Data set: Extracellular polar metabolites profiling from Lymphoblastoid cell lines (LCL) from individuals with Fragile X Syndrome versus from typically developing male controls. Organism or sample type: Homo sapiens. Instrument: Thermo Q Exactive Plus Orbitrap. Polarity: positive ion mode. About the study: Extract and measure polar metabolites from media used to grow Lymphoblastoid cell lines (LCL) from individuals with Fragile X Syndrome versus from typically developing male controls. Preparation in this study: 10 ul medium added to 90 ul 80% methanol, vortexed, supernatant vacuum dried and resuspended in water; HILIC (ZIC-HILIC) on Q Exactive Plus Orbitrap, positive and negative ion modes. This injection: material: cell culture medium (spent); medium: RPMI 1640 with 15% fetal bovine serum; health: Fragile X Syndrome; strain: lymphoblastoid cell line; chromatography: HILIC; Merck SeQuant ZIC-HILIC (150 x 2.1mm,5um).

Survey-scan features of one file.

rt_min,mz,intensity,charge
4.99,120.076,1.7e5,-
4.99,166.079,1.6e5,-
4.99,269.074,1.0e5,-
4.99,166.097,9.5e4,-
4.99,105.070,7.9e4,-
4.99,397.110,7.0e4,-
4.99,218.103,6.2e4,-
4.99,107.061,6.1e4,-
4.99,260.070,5.7e4,-
4.99,89.060,5.2e4,-
5.01,238.071,3.2e5,1
5.01,294.154,3.0e5,1
5.01,179.093,9.0e4,-
5.01,143.081,7.4e4,-
5.01,160.983,7.1e4,-
5.01,156.065,6.0e4,-
5.01,134.117,5.6e4,-
5.01,165.102,5.5e4,-
5.01,190.050,4.2e4,-
5.01,420.331,4.2e4,-
5.01,199.107,4.1e4,-
5.01,167.118,4.1e4,-
5.01,115.954,4.0e4,-
5.01,99.100,3.9e4,-
5.04,359.326,1.4e5,-
5.04,151.097,1.2e5,-
5.04,210.196,7.7e4,-
5.04,168.149,7.4e4,-
5.04,250.042,7.3e4,-
5.04,127.098,6.4e4,-
5.04,183.149,5.9e4,-
5.04,132.066,5.6e4,-
5.04,178.097,5.4e4,-
5.04,313.175,5.4e4,-
5.04,283.140,5.2e4,-
5.04,74.099,5.0e4,-
5.04,99.075,4.8e4,-
5.04,127.050,4.6e4,-
5.04,181.097,4.6e4,-
5.04,150.066,4.5e4,-
5.04,237.087,4.4e4,-
5.04,121.040,4.3e4,-
5.04,158.137,4.3e4,-
5.06,196.073,1.3e5,-
5.06,158.125,9.3e4,-
5.06,188.092,8.5e4,-
5.06,168.065,7.8e4,-
5.06,142.097,5.6e4,-
5.06,758.220,4.1e4,-
5.08,341.156,1.5e5,-
5.08,214.071,8.7e4,-
5.08,159.028,6.4e4,-
5.08,177.113,6.4e4,-
5.08,162.091,4.6e4,-
5.08,182.092,3.5e4,-
5.11,112.046,7.0e4,-
5.11,189.073,6.7e4,-
5.11,232.118,4.6e4,-
5.11,100.040,4.2e4,-
5.11,138.091,3.4e4,-
5.13,139.098,2.4e5,-
5.13,339.264,6.2e4,-
5.13,302.123,4.9e4,-
5.13,175.090,4.7e4,-
5.13,169.072,4.2e4,-
5.16,113.048,1.5e5,-
5.16,144.927,7.4e4,-
5.16,124.041,5.9e4,-
5.16,178.108,5.2e4,-
5.16,269.211,4.4e4,-
5.16,159.100,4.3e4,-
5.16,560.470,4.2e4,-
5.16,200.012,3.7e4,-
5.18,266.053,1.2e5,-
5.18,112.055,1.0e5,-
5.18,126.055,9.9e4,-
5.18,229.101,7.2e4,-
5.18,153.077,7.0e4,-
5.18,100.051,6.9e4,-
5.18,182.104,6.2e4,-
5.18,180.102,4.2e4,-
5.18,200.128,4.0e4,-
5.18,99.067,3.9e4,-
5.18,186.112,3.9e4,-
5.18,520.373,3.5e4,-
5.18,177.102,3.1e4,-
5.20,133.043,1.4e5,-
5.20,120.102,9.8e4,-
5.20,165.139,5.1e4,-
5.20,191.093,4.8e4,-
5.23,129.139,1.3e5,-
5.23,203.103,7.0e4,-
5.23,198.017,6.9e4,-
5.23,234.114,6.0e4,-
5.23,138.049,5.8e4,-
5.23,89.073,2.9e4,-
5.25,127.123,1.8e5,-
5.25,183.068,6.9e4,-
5.25,150.128,4.4e4,-
5.25,477.170,3.9e4,-
